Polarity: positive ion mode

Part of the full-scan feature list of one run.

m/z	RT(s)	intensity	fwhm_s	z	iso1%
736.914	389	2.1e4	3	1	33
449.784	389	1.5e4	3	1	15
477.775	389	1.2e4	3	-	-
476.749	389	1.1e4	4	-	-
694.887	389	9.7e3	3	2	72
510.287	389	9.6e3	2	2	53
518.777	389	8.3e3	5	-	-
852.480	389	7.2e3	3	1	43
590.330	389	6.4e3	10	1	38
415.193	389	5.7e3	3	-	-
159.947	389	5.4e3	8	-	-
468.767	389	4.9e3	4	-	-
240.625	389	4.6e3	4	-	-
696.934	389	4.5e3	2	-	-
259.140	389	4.3e3	4	-	-
788.608	389	4.3e3	6	-	-
456.220	390	3.6e4	4	-	-
474.229	390	2.8e4	4	-	-
251.152	390	1.5e4	4	-	-
230.638	390	1.3e4	4	-	-
494.218	390	1.2e4	3	1	30
247.630	390	1.0e4	4	2	26
451.213	390	1.0e4	4	-	-
470.798	390	8.4e3	3	-	-
479.797	390	6.9e3	2	-	-
583.446	390	5.9e3	3	-	-
345.167	390	4.3e3	5	-	-
260.658	390	2.2e4	4	2	27
257.601	390	8.9e3	3	2	33
471.328	390	5.3e3	10	-	-
750.452	390	5.0e3	2	-	-
260.149	390	3.8e4	2	-	-
522.251	390	2.1e4	4	-	-
530.324	390	1.9e4	3	1	33
506.282	390	1.5e4	6	-	-
539.239	390	6.8e3	4	-	-
272.173	390	4.6e3	2	-	-
279.094	391	3.7e4	1	-	-
321.211	391	1.7e4	2	-	-
564.296	391	1.7e4	4	1	26
251.652	391	1.4e4	3	-	-
327.290	391	1.4e4	4	1	19
562.245	391	8.6e3	10	-	-
443.257	391	8.3e3	4	-	-
303.231	391	7.0e3	3	-	-
293.663	391	6.2e3	3	-	-
305.662	392	1.7e4	3	2	29
570.353	392	1.5e4	3	1	27
625.392	392	6.8e3	22	-	-
252.146	392	6.2e3	1	-	-
400.306	392	4.2e3	6	-	-
959.599	392	3.9e3	2	1	55
480.704	392	2.1e4	3	-	-
300.992	392	7.2e3	5	-	-
363.319	392	6.2e3	2	-	-
301.611	392	6.0e3	3	-	-
298.347	392	4.0e3	3	-	-
511.359	392	2.4e4	6	-	-
263.237	392	4.1e3	4	-	-
272.666	393	1.8e4	4	-	-
278.604	393	5.0e3	5	-	-
644.263	393	4.1e3	12	-	-
275.158	393	3.9e3	1	-	-
322.631	393	1.2e4	11	2	33
621.298	393	1.2e4	5	1	28
399.177	393	8.0e3	3	-	-
629.314	393	1.5e4	7	1	25
305.247	393	8.5e3	4	-	-
383.406	393	6.4e3	2	-	-
563.298	393	6.2e3	6	-	-
435.288	393	5.4e3	8	-	-
490.287	393	5.3e3	5	-	-
539.280	393	4.3e3	2	2	67
514.307	393	3.8e3	3	2	60
482.315	393	2.6e4	2	-	-
406.274	393	1.7e4	3	1	23
581.307	393	1.7e4	5	1	22
411.094	393	1.0e4	3	1	36
319.135	393	9.0e3	6	-	-
355.067	393	5.5e3	3	-	-
130.966	393	5.4e3	27	-	-
314.642	393	5.4e3	12	2	47
371.102	393	5.3e3	3	1	33
301.141	393	4.7e3	4	-	-
790.557	393	3.9e3	7	1	39
361.234	394	1.6e4	31	-	-
637.265	394	1.1e4	5	1	29
533.388	394	8.1e3	5	-	-
274.656	394	1.3e4	5	-	-
574.315	394	8.4e3	4	1	25
342.335	395	3.9e3	3	-	-
981.556	395	5.9e3	3	1	49
491.287	396	1.7e4	3	2	56
326.377	396	4.4e3	3	-	-
512.309	396	2.9e4	3	2	55
279.609	396	3.9e3	3	-	-
518.322	397	8.1e3	3	-	-
810.595	397	4.9e3	17	1	44
824.539	397	3.9e3	4	1	47
658.470	397	3.9e3	3	-	-
